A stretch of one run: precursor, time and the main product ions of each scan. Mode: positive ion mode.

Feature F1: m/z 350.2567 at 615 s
79.051 ... 149
130.998 ... 172
131.082 ... 216
223.051 ... 164
231.143 ... 112
295.198 ... 410
313.204 ... 472
314.204 ... 110
321.217 ... 130
329.243 ... 172
331.214 ... 658
331.279 ... 185
332.216 ... 133
350.258 ... 999

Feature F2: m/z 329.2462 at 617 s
93.070 ... 139
97.103 ... 168
130.072 ... 130
133.100 ... 197
147.120 ... 134
155.178 ... 180
165.882 ... 151
171.123 ... 180
173.097 ... 164
173.129 ... 139
175.154 ... 164
199.109 ... 134
327.234 ... 143
329.250 ... 999

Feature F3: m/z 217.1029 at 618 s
130.964 ... 55
133.931 ... 232
149.093 ... 82
151.940 ... 118
171.946 ... 65
173.077 ... 104
175.062 ... 72
175.930 ... 98
176.948 ... 49
180.023 ... 82
198.150 ... 55
210.986 ... 98
215.137 ... 101
217.104 ... 999

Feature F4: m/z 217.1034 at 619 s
95.085 ... 134
97.099 ... 86
116.106 ... 76
130.990 ... 169
133.927 ... 95
149.014 ... 207
151.936 ... 67
153.934 ... 121
174.955 ... 245
175.953 ... 134
198.148 ... 64
200.797 ... 64
201.142 ... 67
217.104 ... 999

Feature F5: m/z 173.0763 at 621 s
128.099 ... 26
130.934 ... 39
131.061 ... 50
133.925 ... 96
137.962 ... 52
149.129 ... 74
149.937 ... 41
153.955 ... 63
154.168 ... 55
164.082 ... 100
173.076 ... 999

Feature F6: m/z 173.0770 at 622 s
87.042 ... 61
128.049 ... 116
131.061 ... 104
137.023 ... 80
147.887 ... 135
151.942 ... 126
155.973 ... 49
173.077 ... 999

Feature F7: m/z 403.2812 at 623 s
173.003 ... 58
185.083 ... 50
195.069 ... 85
203.024 ... 50
215.946 ... 72
225.040 ... 54
266.935 ... 50
268.074 ... 54
291.952 ... 56
337.213 ... 72
343.194 ... 308
344.221 ... 66
370.815 ... 77
403.285 ... 999

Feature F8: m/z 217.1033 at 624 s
98.975 ... 86
133.926 ... 74
135.112 ... 131
135.930 ... 262
143.084 ... 45
151.963 ... 57
174.953 ... 119
175.953 ... 102
175.974 ... 70
192.967 ... 82
217.104 ... 999

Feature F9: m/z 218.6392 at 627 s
81.071 ... 59
93.067 ... 59
111.118 ... 53
131.000 ... 297
135.123 ... 43
136.049 ... 43
149.011 ... 247
188.116 ... 43
191.227 ... 57
194.194 ... 45
198.125 ... 102
207.131 ... 999
216.136 ... 71
217.106 ... 316

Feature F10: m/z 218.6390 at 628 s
95.088 ... 83
100.991 ... 64
112.990 ... 158
121.099 ... 73
131.001 ... 628
138.089 ... 61
146.942 ... 68
149.010 ... 203
150.005 ... 64
175.987 ... 68
198.127 ... 298
200.115 ... 78
207.132 ... 999
217.099 ... 376

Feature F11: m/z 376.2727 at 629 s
107.081 ... 35
112.026 ... 50
131.000 ... 49
163.146 ... 47
198.128 ... 45
207.132 ... 82
223.045 ... 43
265.250 ... 131
266.267 ... 42
321.210 ... 125
339.216 ... 225
339.285 ... 72
357.304 ... 94
376.272 ... 999

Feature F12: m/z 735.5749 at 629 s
184.072 ... 473
185.074 ... 34
376.270 ... 28
379.281 ... 999
380.283 ... 184
381.291 ... 39
549.486 ... 29
550.503 ... 16
554.412 ... 16
554.918 ... 27
732.551 ... 60
732.616 ... 14
733.556 ... 19
733.621 ... 44

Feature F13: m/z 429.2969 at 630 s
189.013 ... 58
191.178 ... 46
215.959 ... 46
264.017 ... 65
331.152 ... 51
357.318 ... 47
376.275 ... 47
376.772 ... 69
396.272 ... 72
426.834 ... 47
427.197 ... 58
427.243 ... 262
427.295 ... 128
429.294 ... 999

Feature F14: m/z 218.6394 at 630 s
98.974 ... 87
100.023 ... 74
109.101 ... 158
121.094 ... 103
135.118 ... 103
135.925 ... 153
136.120 ... 71
149.012 ... 100
161.102 ... 82
175.078 ... 63
198.117 ... 95
207.131 ... 503
216.141 ... 79
217.103 ... 999

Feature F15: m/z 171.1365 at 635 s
85.061 ... 42
115.074 ... 39
130.061 ... 50
171.137 ... 999

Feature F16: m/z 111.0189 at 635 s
78.998 ... 380
79.998 ... 110
82.062 ... 68
83.995 ... 110
87.004 ... 86
88.002 ... 999
91.009 ... 99
96.005 ... 103
97.008 ... 725
98.000 ... 291
100.012 ... 561
106.011 ... 72
107.013 ... 86
109.017 ... 277

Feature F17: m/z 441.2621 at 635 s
117.082 ... 100
137.128 ... 73
183.037 ... 81
184.064 ... 86
184.895 ... 84
265.253 ... 76
300.299 ... 143
345.228 ... 78
351.683 ... 78
369.202 ... 76
402.234 ... 108
422.748 ... 116
439.368 ... 111
441.265 ... 999

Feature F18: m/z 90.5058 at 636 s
79.001 ... 180
87.008 ... 153
88.002 ... 999
88.161 ... 126
88.505 ... 126

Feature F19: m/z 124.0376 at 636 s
80.048 ... 35
84.954 ... 17
113.963 ... 25
115.962 ... 27
124.037 ... 999

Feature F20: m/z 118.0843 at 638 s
94.010 ... 65
110.943 ... 67
118.085 ... 999

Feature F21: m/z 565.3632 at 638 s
158.023 ... 15
184.074 ... 15
283.106 ... 19
321.165 ... 17
341.131 ... 21
371.034 ... 15
411.086 ... 15
424.773 ... 22
435.287 ... 15
499.965 ... 16
534.151 ... 20
563.271 ... 18
563.396 ... 15
565.364 ... 999

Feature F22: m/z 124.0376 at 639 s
79.052 ... 33
100.030 ... 57
100.951 ... 45
116.966 ... 36
124.037 ... 999

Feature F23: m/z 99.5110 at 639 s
78.997 ... 262
88.004 ... 569
89.002 ... 255
97.009 ... 999
97.946 ... 153

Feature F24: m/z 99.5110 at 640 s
78.998 ... 262
88.003 ... 614
88.997 ... 162
92.938 ... 86
97.008 ... 999
97.107 ... 67
98.007 ... 138

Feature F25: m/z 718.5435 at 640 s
124.996 ... 30
184.072 ... 999
185.078 ... 132
186.077 ... 40
220.214 ... 27
239.234 ... 56
280.262 ... 34
341.294 ... 30
499.106 ... 38
577.519 ... 822
578.524 ... 248
579.544 ... 36
682.551 ... 29
718.545 ... 346

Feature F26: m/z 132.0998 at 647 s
86.093 ... 999
91.986 ... 223
97.009 ... 266
111.029 ... 141
111.046 ... 103
118.023 ... 179
132.101 ... 744

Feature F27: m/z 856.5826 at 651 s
86.096 ... 84
146.980 ... 410
184.071 ... 157
305.977 ... 145
306.982 ... 51
651.539 ... 63
673.518 ... 261
674.517 ... 167
675.532 ... 184
676.532 ... 85
797.510 ... 406
798.510 ... 155
799.520 ... 220
856.585 ... 999

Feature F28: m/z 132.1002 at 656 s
86.094 ... 687
106.013 ... 140
109.018 ... 124
115.967 ... 134
132.099 ... 999

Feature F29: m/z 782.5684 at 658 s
86.095 ... 44
146.981 ... 398
184.072 ... 999
389.302 ... 50
390.306 ... 50
441.236 ... 39
577.518 ... 90
599.503 ... 237
600.503 ... 89
723.494 ... 264
724.497 ... 90
725.508 ... 54
779.568 ... 38
782.569 ... 952

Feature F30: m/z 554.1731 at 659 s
207.031 ... 251
223.063 ... 853
225.041 ... 321
266.998 ... 221
281.051 ... 191
285.007 ... 197
297.081 ... 225
299.061 ... 382
355.068 ... 676
356.071 ... 178
357.064 ... 143
371.098 ... 999
372.101 ... 285
373.099 ... 230

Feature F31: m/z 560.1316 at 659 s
115.131 ... 162
209.005 ... 167
250.747 ... 162
268.990 ... 157
286.023 ... 162
297.083 ... 178
357.924 ... 167
358.078 ... 167
373.089 ... 162
377.101 ... 162
391.765 ... 218
392.257 ... 309
478.328 ... 167
560.125 ... 999

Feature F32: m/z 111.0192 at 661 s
88.004 ... 443
89.001 ... 101
97.008 ... 999
97.999 ... 101
100.014 ... 439
106.015 ... 194
107.012 ... 117
109.017 ... 198

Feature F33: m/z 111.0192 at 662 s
78.998 ... 288
83.997 ... 110
88.004 ... 999
89.002 ... 146
91.008 ... 183
92.999 ... 324
97.008 ... 559
98.004 ... 235
98.992 ... 94
100.010 ... 486
106.014 ... 559
107.010 ... 162
109.021 ... 194
111.021 ... 162

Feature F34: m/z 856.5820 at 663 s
146.979 ... 180
184.071 ... 200
305.981 ... 132
306.978 ... 95
652.533 ... 63
673.509 ... 200
674.524 ... 114
675.546 ... 132
676.537 ... 107
797.510 ... 223
798.522 ... 95
799.516 ... 124
852.551 ... 65
856.587 ... 999

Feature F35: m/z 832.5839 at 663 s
86.094 ... 48
124.997 ... 62
146.980 ... 150
184.071 ... 999
185.075 ... 59
577.533 ... 27
627.526 ... 29
649.516 ... 240
650.518 ... 62
651.517 ... 45
773.508 ... 199
774.521 ... 69
775.508 ... 26
832.584 ... 861

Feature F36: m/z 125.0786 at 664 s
78.034 ... 203
84.956 ... 128
92.946 ... 108
102.945 ... 176
115.962 ... 601
116.970 ... 216
117.958 ... 236
125.081 ... 999

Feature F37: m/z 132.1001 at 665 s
78.999 ... 245
86.094 ... 999
87.096 ... 163
88.004 ... 233
97.004 ... 82
112.016 ... 113
121.965 ... 167
132.099 ... 956

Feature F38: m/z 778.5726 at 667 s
86.095 ... 119
146.981 ... 999
184.073 ... 231
389.304 ... 81
478.330 ... 104
577.519 ... 410
578.519 ... 94
599.501 ... 654
600.504 ... 182
637.552 ... 99
723.493 ... 765
724.491 ... 202
775.542 ... 129
778.582 ... 138

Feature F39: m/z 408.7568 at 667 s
181.024 ... 675
184.072 ... 999
295.197 ... 506
331.214 ... 700
336.182 ... 649
341.173 ... 739
357.191 ... 921
386.748 ... 493
391.753 ... 506
395.772 ... 688
396.276 ... 519
406.323 ... 493
406.344 ... 467
407.185 ... 636

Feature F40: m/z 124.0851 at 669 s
78.033 ... 21
80.050 ... 37
111.122 ... 31
115.962 ... 36
119.953 ... 15
124.086 ... 999

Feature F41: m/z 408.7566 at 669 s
112.970 ... 682
152.993 ... 633
154.064 ... 616
184.072 ... 716
185.012 ... 699
257.775 ... 716
309.123 ... 649
331.208 ... 999
334.188 ... 699
337.165 ... 583
339.173 ... 699
357.190 ... 799
387.781 ... 649
397.253 ... 633

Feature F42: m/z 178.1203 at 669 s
119.047 ... 160
124.086 ... 69
153.942 ... 53
178.121 ... 999

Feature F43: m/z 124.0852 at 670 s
106.026 ... 14
115.964 ... 53
124.086 ... 999

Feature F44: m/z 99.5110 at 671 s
78.996 ... 329
83.998 ... 362
88.005 ... 329
90.917 ... 472
97.008 ... 999
97.994 ... 241

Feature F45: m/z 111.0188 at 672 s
78.999 ... 325
88.004 ... 999
89.000 ... 108
91.007 ... 142
93.002 ... 122
97.009 ... 559
99.868 ... 61
99.997 ... 125
100.012 ... 329
106.013 ... 444
109.042 ... 81
111.021 ... 369

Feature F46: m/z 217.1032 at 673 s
115.965 ... 116
135.923 ... 45
148.070 ... 87
152.936 ... 71
189.141 ... 78
217.103 ... 999

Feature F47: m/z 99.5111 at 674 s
88.003 ... 594
88.998 ... 160
97.009 ... 999

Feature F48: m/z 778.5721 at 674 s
86.095 ... 141
146.980 ... 999
184.072 ... 177
467.250 ... 71
478.332 ... 74
504.343 ... 49
577.519 ... 370
578.520 ... 112
599.501 ... 623
600.506 ... 155
723.494 ... 665
724.497 ... 189
775.535 ... 50
778.575 ... 65

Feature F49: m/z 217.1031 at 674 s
135.924 ... 50
151.938 ... 89
174.954 ... 86
217.103 ... 999

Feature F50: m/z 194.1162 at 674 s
135.043 ... 416
135.115 ... 116
178.994 ... 120
185.126 ... 146
194.113 ... 999

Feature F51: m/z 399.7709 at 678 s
141.169 ... 137
163.019 ... 156
181.969 ... 166
195.927 ... 137
197.049 ... 156
227.077 ... 142
295.199 ... 227
313.203 ... 488
321.203 ... 199
339.219 ... 999
340.224 ... 312
357.231 ... 213
397.321 ... 246
397.371 ... 189

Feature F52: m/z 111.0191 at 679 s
78.998 ... 526
83.996 ... 108
84.990 ... 128
88.004 ... 999
89.000 ... 442
91.006 ... 101
92.999 ... 152
97.008 ... 729
97.999 ... 280
100.010 ... 240
101.010 ... 122
106.013 ... 435
109.018 ... 368
111.018 ... 101

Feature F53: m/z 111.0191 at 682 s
79.000 ... 270
79.996 ... 140
88.003 ... 999
93.001 ... 157
97.008 ... 763
100.007 ... 148
109.018 ... 218

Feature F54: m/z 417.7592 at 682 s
86.096 ... 799
114.980 ... 509
143.004 ... 636
157.016 ... 545
166.062 ... 745
239.997 ... 599
267.263 ... 708
310.182 ... 509
311.196 ... 509
349.189 ... 745
391.287 ... 509
395.747 ... 690
399.770 ... 999
400.286 ... 854

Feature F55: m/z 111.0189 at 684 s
78.999 ... 297
83.997 ... 79
88.003 ... 999
89.001 ... 91
97.008 ... 160
100.012 ... 97
109.006 ... 73
109.020 ... 100

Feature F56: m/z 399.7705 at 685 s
188.974 ... 86
215.090 ... 101
267.258 ... 97
296.202 ... 93
301.202 ... 158
321.203 ... 172
331.219 ... 147
339.221 ... 999
357.204 ... 93
357.237 ... 111
381.320 ... 93
397.227 ... 90
397.326 ... 439
399.771 ... 413

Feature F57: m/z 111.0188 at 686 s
78.998 ... 653
83.998 ... 272
88.001 ... 999
89.998 ... 54
97.008 ... 459
97.998 ... 97
100.013 ... 342
109.021 ... 358

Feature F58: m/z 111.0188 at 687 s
78.998 ... 494
83.998 ... 277
88.003 ... 937
89.003 ... 204
96.009 ... 86
96.949 ... 129
97.008 ... 999
97.999 ... 94
98.014 ... 169
100.011 ... 303
101.009 ... 89
106.014 ... 314
109.019 ... 164

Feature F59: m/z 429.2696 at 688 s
163.013 ... 726
181.025 ... 626
185.009 ... 555
185.049 ... 666
199.025 ... 959
203.020 ... 959
209.090 ... 535
239.992 ... 666
240.098 ... 686
339.178 ... 999
357.196 ... 666
359.186 ... 878
399.776 ... 565
427.297 ... 656

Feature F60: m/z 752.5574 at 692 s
86.095 ... 145
146.979 ... 655
184.072 ... 999
294.313 ... 129
361.270 ... 417
392.293 ... 236
551.509 ... 334
573.485 ... 458
613.557 ... 198
614.554 ... 192
697.472 ... 477
698.483 ... 133
750.571 ... 276
752.560 ... 646

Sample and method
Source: Mus musculus
MS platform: maXis
Project: CalTech murine model autism study
Tags: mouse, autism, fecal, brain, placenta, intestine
